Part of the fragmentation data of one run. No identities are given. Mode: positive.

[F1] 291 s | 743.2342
59.0625 : 16
123.0937 : 5
208.0016 : 1
643.3087 : 5
699.2296 : 1
699.2576 : 5
743.2374 : 100

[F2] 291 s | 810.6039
355.2633 : 26
373.2725 : 20
391.2829 : 20
517.3181 : 15
535.3157 : 21
621.4939 : 9
625.5073 : 18
775.5618 : 25
793.5694 : 20
810.5967 : 100

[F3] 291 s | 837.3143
217.0164 : 25
217.1021 : 3
362.2903 : 1
643.2867 : 100
719.2524 : 1
719.2913 : 1
834.5966 : 1
837.3177 : 96

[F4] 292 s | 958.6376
271.2064 : 2
335.1826 : 2
338.3418 : 3
433.1439 : 1
509.1837 : 10
565.2474 : 9
621.3063 : 100
647.4930 : 1
898.4838 : 3
958.6418 : 40

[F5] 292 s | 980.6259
360.3552 : 2
505.2025 : 7
621.3156 : 5
638.3323 : 2
643.2886 : 100
833.4311 : 4
920.4637 : 12
921.4890 : 2
950.3823 : 1
980.6212 : 34

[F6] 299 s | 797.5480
264.2685 : 13
381.2961 : 2
502.4948 : 9
504.5165 : 2
520.5083 : 21
538.5166 : 4
614.5428 : 2
682.5593 : 100
700.5684 : 35
780.5246 : 48

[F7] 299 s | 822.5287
262.2527 : 12
453.1690 : 10
455.1828 : 12
532.5145 : 9
544.5071 : 25
562.5202 : 22
724.5717 : 100
735.4242 : 16
742.5795 : 34
804.5474 : 21

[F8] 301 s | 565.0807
116.9684 : 3
195.0360 : 25
268.9503 : 3
295.0005 : 2
310.9981 : 4
329.0061 : 12
353.0438 : 3
371.0544 : 100
565.0820 : 8

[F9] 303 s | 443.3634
149.0770 : 9
195.0381 : 2
236.9426 : 4
295.3067 : 3
339.0097 : 9
366.3363 : 24
382.9732 : 7
383.3240 : 3
426.2362 : 3
443.3652 : 100

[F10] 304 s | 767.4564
116.9696 : 5
149.0743 : 2
195.0367 : 61
366.3367 : 8
443.3661 : 82
555.4167 : 31
573.4261 : 30
608.5673 : 5
749.5977 : 2
767.4562 : 100

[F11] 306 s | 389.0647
116.9685 : 27
134.9784 : 4
152.9889 : 2
195.0364 : 100
329.0070 : 1
371.0547 : 20
389.0630 : 7

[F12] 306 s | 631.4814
59.0621 : 32
146.9802 : 14
195.0345 : 11
253.0919 : 13
366.3354 : 13
425.3946 : 12
443.3654 : 100
555.4146 : 44
572.3751 : 52
573.4276 : 29

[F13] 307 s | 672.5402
195.0348 : 3
335.2394 : 3
366.3351 : 9
414.2999 : 6
432.3095 : 16
443.3640 : 55
555.4167 : 20
573.4277 : 21
655.4525 : 4
672.5471 : 100

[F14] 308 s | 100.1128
53.0422 : 4
55.0573 : 100
83.0871 : 73
100.1134 : 54

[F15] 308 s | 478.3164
55.0648 : 10
59.0623 : 20
88.0774 : 17
100.1135 : 63
195.0331 : 19
196.0435 : 3
314.9958 : 5
330.0003 : 3
446.3661 : 3
478.3148 : 100

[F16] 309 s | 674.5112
184.0759 : 35
195.0398 : 33
254.2491 : 100
280.2637 : 91
416.3146 : 52
434.3265 : 80
434.3468 : 40
480.3930 : 74
557.4286 : 43
674.5107 : 92

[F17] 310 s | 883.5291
269.2212 : 2
283.0195 : 2
313.2727 : 4
367.2737 : 2
622.4880 : 4
623.5006 : 89
697.5166 : 1
698.5184 : 26
823.4479 : 1
883.5259 : 100

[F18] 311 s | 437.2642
59.0623 : 53
100.1146 : 17
116.9644 : 9
149.0231 : 11
195.0378 : 21
256.9625 : 25
275.1576 : 7
420.3153 : 14
420.3904 : 7
437.2674 : 100

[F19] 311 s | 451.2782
57.0725 : 11
59.0629 : 94
116.9708 : 10
149.0231 : 15
195.0324 : 32
214.9593 : 9
390.9717 : 46
434.3208 : 12
434.3455 : 42
451.2741 : 100

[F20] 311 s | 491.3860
59.0636 : 51
100.1151 : 6
166.0899 : 4
195.0378 : 27
392.2991 : 5
414.3254 : 21
456.3478 : 16
456.3646 : 5
489.8065 : 13
491.3792 : 100

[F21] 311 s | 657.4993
59.0625 : 9
195.0360 : 9
448.9937 : 8
469.3807 : 33
581.4294 : 10
581.4663 : 3
598.3998 : 4
599.4256 : 4
599.4619 : 5
657.4946 : 100

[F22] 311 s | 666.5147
184.0734 : 23
590.4390 : 2
590.4648 : 3
608.4615 : 100
621.3064 : 3
621.3342 : 2
666.5182 : 14

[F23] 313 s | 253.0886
59.0632 : 47
88.9377 : 3
114.9536 : 3
116.9685 : 78
134.9794 : 7
152.9897 : 2
195.0365 : 100
253.0898 : 11

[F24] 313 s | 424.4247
59.0629 : 100
97.1115 : 8
149.0250 : 21
165.0886 : 13
239.1452 : 8
239.1624 : 8
303.9629 : 12
364.1932 : 9
407.3360 : 35
424.4224 : 64

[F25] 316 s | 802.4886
184.0724 : 15
590.4458 : 5
608.4611 : 100
622.6060 : 2
784.5814 : 5

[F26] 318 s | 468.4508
59.0623 : 96
89.0590 : 5
127.1129 : 2
133.0873 : 3
195.0374 : 4
282.2742 : 3
283.1712 : 4
451.3615 : 4
451.4684 : 9
468.4532 : 100

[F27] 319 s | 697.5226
146.9849 : 1
503.4031 : 1
514.4622 : 19
546.3629 : 1
571.3848 : 2
638.4503 : 31
680.4462 : 1
680.4816 : 2
695.2817 : 1
697.5212 : 100

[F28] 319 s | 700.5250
184.0751 : 22
280.2630 : 100
282.2803 : 78
306.2815 : 59
495.4368 : 10
495.4492 : 10
517.4233 : 8
641.4006 : 9
641.4212 : 33
641.4653 : 9

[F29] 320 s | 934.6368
471.2382 : 14
527.3002 : 24
581.2377 : 14
637.2996 : 21
675.3513 : 13
693.3630 : 30
731.4145 : 20
749.4252 : 44
805.4866 : 16
934.6362 : 100

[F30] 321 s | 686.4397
104.1099 : 1
184.0779 : 2
184.9645 : 1
262.0490 : 12
425.3995 : 2
429.0889 : 1
545.4501 : 12
645.3218 : 1
684.2732 : 2
686.4388 : 100

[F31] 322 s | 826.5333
184.0745 : 20
311.2567 : 39
313.2752 : 59
549.4897 : 100
567.4979 : 30
625.5191 : 33
728.5925 : 25
746.5773 : 92
808.5786 : 32
826.5241 : 48

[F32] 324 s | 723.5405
518.5000 : 1
540.4714 : 20
608.4638 : 1
662.3243 : 1
664.4628 : 29
723.5375 : 100

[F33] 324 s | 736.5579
184.0733 : 24
282.2783 : 5
283.2845 : 5
309.2963 : 1
595.4687 : 3
678.5046 : 100
719.5364 : 5
736.5527 : 18

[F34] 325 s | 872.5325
184.0736 : 15
678.5051 : 100
872.5322 : 29

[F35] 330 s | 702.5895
86.0981 : 2
124.9999 : 3
184.0739 : 100
185.0767 : 20
684.5480 : 4
700.3107 : 2

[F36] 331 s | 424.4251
59.0633 : 100
59.0848 : 1
149.0226 : 2
195.0366 : 3
222.9002 : 1
227.1801 : 2
239.1541 : 5
407.3429 : 4
407.3874 : 1
424.4257 : 37

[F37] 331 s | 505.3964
59.0631 : 70
116.9708 : 3
195.0334 : 16
445.3815 : 4
505.3973 : 100

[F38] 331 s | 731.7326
59.0641 : 14
184.0729 : 50
265.2726 : 15
308.2943 : 15
349.3457 : 18
366.3720 : 100
655.5307 : 41
713.5949 : 20
714.5370 : 16
731.7406 : 36

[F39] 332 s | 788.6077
184.0745 : 9
509.4855 : 2
529.5129 : 2
601.5167 : 13
601.5696 : 1
602.5222 : 16
603.5240 : 100
647.4820 : 1
708.5868 : 2
788.6074 : 48

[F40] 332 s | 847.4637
195.0357 : 24
587.5232 : 5
588.5350 : 3
662.6176 : 2
679.5071 : 2
711.6014 : 2
713.6129 : 4
750.5780 : 100
789.6089 : 5
830.5303 : 11

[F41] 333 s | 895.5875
184.0738 : 22
283.0189 : 3
613.5179 : 1
635.5024 : 2
635.5331 : 4
683.5397 : 1
701.5565 : 100
710.5889 : 1

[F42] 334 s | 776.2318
281.0507 : 18
341.0176 : 19
355.0689 : 40
371.1009 : 40
429.0879 : 24
445.1196 : 22
503.1050 : 15
591.5218 : 12
741.1946 : 16
776.2271 : 100

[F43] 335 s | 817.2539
59.0624 : 10
184.0746 : 6
264.2695 : 12
548.5419 : 12
637.5920 : 10
655.5981 : 5
674.5105 : 5
710.5847 : 9
710.6254 : 5
817.2537 : 100

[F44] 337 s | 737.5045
59.0631 : 2
184.0746 : 6
551.4867 : 1
552.5031 : 11
595.4679 : 2
596.4698 : 17
678.5090 : 3
679.4948 : 4
679.5215 : 2
737.5056 : 100

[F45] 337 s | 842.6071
264.2684 : 7
339.2875 : 2
530.5273 : 8
548.5391 : 20
566.5500 : 5
710.5905 : 100
728.5996 : 37
790.5429 : 3
808.5577 : 64
825.5856 : 3

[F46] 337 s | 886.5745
361.2741 : 17
692.5217 : 4
701.5441 : 100
752.6039 : 4
754.6100 : 7
772.6148 : 5
828.5497 : 3
851.5550 : 3
852.5648 : 3
869.5464 : 6

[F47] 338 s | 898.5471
184.0733 : 12
704.5196 : 100
898.5458 : 27

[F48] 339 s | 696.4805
119.0858 : 12
133.0657 : 5
383.3274 : 2
411.3125 : 4
545.3865 : 4
553.5045 : 3
555.4948 : 2
661.4365 : 3
679.4530 : 100
696.4813 : 41

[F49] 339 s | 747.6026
184.0730 : 73
185.0823 : 4
282.2872 : 3
339.2900 : 5
561.5217 : 7
562.5267 : 57
585.5693 : 8
621.4769 : 7
671.5472 : 5
689.5580 : 100

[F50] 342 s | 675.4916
184.0731 : 100
195.0331 : 8
237.2388 : 4
495.4927 : 16
513.5021 : 5
513.5119 : 8
549.4857 : 92
550.0076 : 3
658.2466 : 3
673.3557 : 8

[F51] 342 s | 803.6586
184.0730 : 25
609.4656 : 6
614.5210 : 1
618.5554 : 1
704.5247 : 6
706.5620 : 1
744.4773 : 1
785.6533 : 1
786.6061 : 1
803.6595 : 100

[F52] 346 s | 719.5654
124.9999 : 2
184.0735 : 58
280.2618 : 2
282.2785 : 7
308.2940 : 8
575.5002 : 6
576.5041 : 66
701.5555 : 4
702.5290 : 11
719.5630 : 100

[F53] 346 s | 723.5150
184.0735 : 100
185.0755 : 37
186.0768 : 29
551.5062 : 59
576.4808 : 18
580.5207 : 22
582.5103 : 19
597.4772 : 29
597.4998 : 15
706.5439 : 17

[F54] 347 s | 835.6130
262.2511 : 12
263.2533 : 7
352.2856 : 6
557.5314 : 6
575.5606 : 26
605.5452 : 13
650.5223 : 40
651.5399 : 15
737.6083 : 100
755.6242 : 26

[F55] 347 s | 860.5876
262.2538 : 4
264.2662 : 10
582.5599 : 7
600.5712 : 23
618.5775 : 4
675.5289 : 12
713.4374 : 6
762.6196 : 100
780.6270 : 20
800.4688 : 4

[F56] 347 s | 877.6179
582.5558 : 8
600.5565 : 41
604.5382 : 7
605.5429 : 14
618.5864 : 7
762.6249 : 100
780.6321 : 37
790.5399 : 10
860.5845 : 65
877.6077 : 25

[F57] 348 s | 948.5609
184.0727 : 10
754.5333 : 100
780.5531 : 1
948.5593 : 23

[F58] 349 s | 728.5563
184.0736 : 13
308.2953 : 100
310.3103 : 1
728.5529 : 68

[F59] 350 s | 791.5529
339.2891 : 1
603.5308 : 7
604.5378 : 37
605.5405 : 28
606.5436 : 100
791.5505 : 64

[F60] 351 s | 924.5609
184.0743 : 11
651.5323 : 2
730.5361 : 100
924.5634 : 28

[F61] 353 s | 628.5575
149.0746 : 5
341.3050 : 26
342.3077 : 29
379.3760 : 3
420.3825 : 5
421.3859 : 13
497.4118 : 21
498.4150 : 100
610.4659 : 60
626.5244 : 4

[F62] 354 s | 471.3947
131.0650 : 2
132.0481 : 2
149.0747 : 10
305.3192 : 1
323.3324 : 3
352.3622 : 2
394.3691 : 21
453.3813 : 1
454.4118 : 1
471.3965 : 100

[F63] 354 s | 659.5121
59.0631 : 10
394.3672 : 3
471.3991 : 28
583.4470 : 11
601.4619 : 10
657.3564 : 1
657.4343 : 1
659.5107 : 100

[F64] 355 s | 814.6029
184.0733 : 4
341.3044 : 4
342.3083 : 5
343.3116 : 3
627.5322 : 12
628.5363 : 16
629.5408 : 100
673.5074 : 2
756.5519 : 18

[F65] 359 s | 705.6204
86.0979 : 2
125.0006 : 4
184.0739 : 100
185.0769 : 43
186.0781 : 19
687.5685 : 6
703.3207 : 4

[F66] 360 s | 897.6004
184.0736 : 18
703.5716 : 100
897.5949 : 21

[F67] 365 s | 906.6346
341.3042 : 1
629.5466 : 100
889.5762 : 15

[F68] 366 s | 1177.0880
369.3516 : 92
386.3788 : 5
387.3641 : 2
404.3882 : 100
790.7396 : 42

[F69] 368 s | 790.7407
184.0736 : 3
369.3514 : 100
386.3776 : 2
387.3603 : 1
404.3879 : 30
591.5322 : 2
603.5338 : 6
604.5355 : 8
605.5399 : 43
649.5141 : 7

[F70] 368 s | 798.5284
184.0718 : 9
262.2536 : 13
361.2743 : 6
369.3528 : 8
588.5674 : 6
600.5696 : 32
613.5549 : 30
618.5831 : 38
636.5875 : 6
780.6328 : 100

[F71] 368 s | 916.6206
307.2975 : 2
622.5912 : 2
639.5680 : 100
656.5585 : 3
731.5855 : 4
802.6466 : 2
882.5985 : 2
899.5981 : 38
899.6599 : 2

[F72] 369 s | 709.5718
125.0008 : 3
184.0738 : 100
185.0772 : 46
186.0782 : 39
187.0806 : 6
707.2770 : 4

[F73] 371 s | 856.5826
184.0740 : 16
558.5636 : 1
579.5338 : 49
612.5851 : 2
614.5995 : 2
739.6230 : 1
741.6376 : 1
776.6502 : 1
839.5679 : 5
856.5834 : 100

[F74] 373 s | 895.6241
262.2526 : 5
600.5707 : 21
602.5864 : 5
618.5789 : 40
755.5417 : 4
780.6371 : 100
798.6388 : 42
808.5643 : 8
860.5894 : 4
878.5969 : 35

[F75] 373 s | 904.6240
341.3041 : 7
626.5891 : 21
627.5336 : 100
644.5906 : 23
806.6460 : 76
824.6546 : 27
844.4951 : 5
844.5262 : 8
887.5458 : 10
887.5703 : 10

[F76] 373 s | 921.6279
262.2484 : 3
626.5863 : 17
628.6110 : 2
644.5970 : 21
662.6118 : 2
806.6484 : 100
824.6616 : 31
886.6208 : 4
904.5817 : 3
904.6180 : 23

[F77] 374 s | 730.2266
86.0987 : 1
125.0011 : 2
184.0741 : 100
185.0763 : 11
308.2956 : 2
310.3121 : 3
589.5117 : 2
712.5795 : 2

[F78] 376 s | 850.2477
266.9982 : 5
281.0522 : 10
341.0169 : 10
355.0704 : 37
371.1003 : 29
429.0886 : 14
445.1218 : 18
503.1086 : 6
815.2130 : 15
850.2498 : 100

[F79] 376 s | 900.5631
184.0737 : 13
601.5201 : 1
603.5317 : 1
706.5360 : 100
732.5536 : 12
768.6422 : 3
786.6440 : 1
866.6047 : 2
900.5640 : 26

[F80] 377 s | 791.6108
184.0742 : 1
265.2535 : 1
339.2910 : 1
340.2937 : 1
352.2848 : 2
353.2884 : 2
604.6126 : 2
605.5497 : 28
606.5512 : 100
733.5571 : 8

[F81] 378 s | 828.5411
264.2687 : 2
459.2119 : 2
643.5657 : 4
645.4863 : 10
648.6285 : 5
741.4710 : 14
769.4770 : 13
770.5689 : 3
810.6783 : 10
828.5444 : 100

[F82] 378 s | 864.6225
184.0738 : 12
604.6015 : 1
622.6107 : 2
679.5627 : 4
723.5351 : 1
766.6397 : 2
784.6576 : 1
806.5678 : 100
864.6182 : 22

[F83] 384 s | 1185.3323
605.5495 : 86
606.5519 : 11
649.5170 : 1
764.5172 : 1
790.5575 : 100
791.5593 : 11
1185.3322 : 1

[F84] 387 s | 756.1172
184.0747 : 100
185.0796 : 7
558.5255 : 8
576.5267 : 18
732.5471 : 14
732.5762 : 5
734.5563 : 7
738.5933 : 40
753.5747 : 6
754.5369 : 6

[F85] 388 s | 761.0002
86.0983 : 2
125.0006 : 5
184.0745 : 100
185.0773 : 30
186.0788 : 12
758.1447 : 3
758.5670 : 2

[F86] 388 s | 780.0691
184.0738 : 93
185.0766 : 12
575.4987 : 23
597.4838 : 73
605.5502 : 32
721.4749 : 82
721.5547 : 29
758.5665 : 100
759.5707 : 88
760.5682 : 42

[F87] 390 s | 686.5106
297.2408 : 6
299.2554 : 17
311.2548 : 32
376.2578 : 16
388.2605 : 9
390.2748 : 5
523.4606 : 2
545.4924 : 16
668.4943 : 2
686.5083 : 100

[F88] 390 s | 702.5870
256.2612 : 4
266.2828 : 3
284.2931 : 7
302.3032 : 3
504.5091 : 3
522.5226 : 70
540.5317 : 100
684.5600 : 1
684.5814 : 2
702.5835 : 58

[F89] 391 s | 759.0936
86.0964 : 3
124.9986 : 7
166.0608 : 1
184.0717 : 100
185.0745 : 12
496.3349 : 2
756.1213 : 3
757.1334 : 2

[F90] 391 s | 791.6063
339.2859 : 1
352.2839 : 1
353.2859 : 2
604.6135 : 2
605.5475 : 20
606.5490 : 100
649.5146 : 2
650.5201 : 23
733.5535 : 2

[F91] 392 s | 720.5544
125.0000 : 1
184.0727 : 45
285.2421 : 50
313.2734 : 57
523.4700 : 100
541.4813 : 22
579.5289 : 5
703.5323 : 4
718.2429 : 2
720.5510 : 95

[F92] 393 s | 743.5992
184.0727 : 6
600.5979 : 1
601.5171 : 11
602.5200 : 100
628.5378 : 3

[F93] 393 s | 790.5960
184.0725 : 3
265.2526 : 2
267.2675 : 1
339.2891 : 2
341.3047 : 2
352.2834 : 3
603.6078 : 2
605.5458 : 100
649.5165 : 18
732.5516 : 3

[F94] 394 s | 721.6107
184.0726 : 100
185.0756 : 18
285.2412 : 33
286.2447 : 28
313.2731 : 35
314.2768 : 31
523.4707 : 24
524.4738 : 99
542.4841 : 29
580.5369 : 6

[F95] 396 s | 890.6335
548.5369 : 7
630.6149 : 52
648.6243 : 100
687.6237 : 12
705.5814 : 42
792.6681 : 33
810.6719 : 92
832.5800 : 17
872.6418 : 11
890.6327 : 86

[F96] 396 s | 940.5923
184.0724 : 10
628.5977 : 7
646.6098 : 11
664.6204 : 2
746.5662 : 100
808.6632 : 52
826.6726 : 21
906.6294 : 25
923.6581 : 3
940.5933 : 24

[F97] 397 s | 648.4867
257.2107 : 11
285.2421 : 46
313.2679 : 6
364.2586 : 29
392.2895 : 7
408.2501 : 8
507.4775 : 16
612.5901 : 4
630.6140 : 12
648.4949 : 100

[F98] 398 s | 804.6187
184.0729 : 15
605.5496 : 7
619.5647 : 65
746.5676 : 100

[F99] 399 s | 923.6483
264.2682 : 3
616.6041 : 2
628.6009 : 17
646.6124 : 19
664.6209 : 3
731.5952 : 2
808.6634 : 100
826.6698 : 35
888.6206 : 3
906.6304 : 34

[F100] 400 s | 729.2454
184.0740 : 90
264.2668 : 14
265.2709 : 17
500.4221 : 10
547.5298 : 10
548.5306 : 37
549.5400 : 92
566.5539 : 22
567.5535 : 100
711.5790 : 17

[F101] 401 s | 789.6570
184.0733 : 30
264.2672 : 1
603.5316 : 2
604.5356 : 15
605.5569 : 1
726.5784 : 1
731.6032 : 100

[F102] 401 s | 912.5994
184.0731 : 12
636.6279 : 1
718.5708 : 100
795.6843 : 2
832.6550 : 28
878.6317 : 1
912.5983 : 25

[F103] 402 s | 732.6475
86.0986 : 2
125.0009 : 6
166.0631 : 1
184.0740 : 100
185.0769 : 39
591.5243 : 3
714.5945 : 12
730.2556 : 7

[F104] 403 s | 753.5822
184.0752 : 1
478.3326 : 1
570.5186 : 15
573.5388 : 1
584.5023 : 1
612.5347 : 2
694.5107 : 25
734.5627 : 1
735.5876 : 2
753.5836 : 100

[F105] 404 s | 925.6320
613.6084 : 7
630.6156 : 4
631.6188 : 21
649.6284 : 5
731.6026 : 6
792.6660 : 6
793.6703 : 100
811.6813 : 42
873.6260 : 4
891.6367 : 60

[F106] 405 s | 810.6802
125.0007 : 2
184.0737 : 100
264.2688 : 13
612.6066 : 7
630.6167 : 21
648.6256 : 3
792.6683 : 50
808.0016 : 5

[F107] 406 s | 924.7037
264.2683 : 5
612.6061 : 7
630.6165 : 21
648.6262 : 5
792.6695 : 100
809.6695 : 4
810.6783 : 39
872.6266 : 3
890.6357 : 64
907.6508 : 3

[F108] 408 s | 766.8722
184.0731 : 29
185.0725 : 4
186.0806 : 5
339.2874 : 6
496.3303 : 6
504.3461 : 5
577.5180 : 8
625.5179 : 100
626.5135 : 5
760.5771 : 38

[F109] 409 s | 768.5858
184.0739 : 31
627.5330 : 32
760.5827 : 100
768.5822 : 66

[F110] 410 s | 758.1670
124.9997 : 2
184.0736 : 100
185.0778 : 6
339.2899 : 2
480.3041 : 1
578.5511 : 2
734.5689 : 1
736.5645 : 2
740.5968 : 2
755.5981 : 3

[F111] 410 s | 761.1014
86.0982 : 5
125.0007 : 11
166.0628 : 2
184.0737 : 100
184.8511 : 2
184.9637 : 5
185.0756 : 9
496.3385 : 3
758.1467 : 5
759.1465 : 2

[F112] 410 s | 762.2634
86.0980 : 3
125.0007 : 7
184.0738 : 100
185.0767 : 40
186.0782 : 16
497.3429 : 1
759.1481 : 2
760.1449 : 7

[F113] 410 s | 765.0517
125.0011 : 5
184.0730 : 100
185.0764 : 46
186.0778 : 51
187.0819 : 11
585.5623 : 7
747.6009 : 5
760.5757 : 6
761.5842 : 9
762.6013 : 8

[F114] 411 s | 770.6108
184.0733 : 40
262.2529 : 18
572.5375 : 35
590.5475 : 41
752.6006 : 100
760.5820 : 32
761.5843 : 67
762.5891 : 60
763.5876 : 25
770.6029 : 96

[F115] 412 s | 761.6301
86.0980 : 5
125.0003 : 11
184.0731 : 100
184.8516 : 5
184.9627 : 6
185.0754 : 40
496.3368 : 3
497.3415 : 5
578.5176 : 4
759.1449 : 21

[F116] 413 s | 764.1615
86.0972 : 2
124.9998 : 4
184.0735 : 100
185.0760 : 41
186.0778 : 33
187.0804 : 5
584.5634 : 3
585.5620 : 2
750.5374 : 3
760.5850 : 7

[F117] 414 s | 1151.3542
184.0740 : 9
599.4962 : 4
723.4952 : 8
760.5836 : 87
761.5806 : 13
762.5963 : 2
763.6062 : 2
782.5632 : 100
783.5593 : 6
1151.3589 : 31

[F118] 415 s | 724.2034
203.1783 : 4
266.2811 : 5
269.2241 : 4
279.2742 : 5
339.2879 : 4
361.2732 : 100
364.2610 : 54
484.2812 : 9
583.5120 : 37
706.4982 : 6

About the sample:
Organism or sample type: Mus musculus
Strain: BKS (C57BLKS/J)
Genotype: wild type
Material: sciatic nerve
Treatment: high-fat diet (54% kcal lard)
Time: 36 weeks of age
Method: QTOF positive mode
Title: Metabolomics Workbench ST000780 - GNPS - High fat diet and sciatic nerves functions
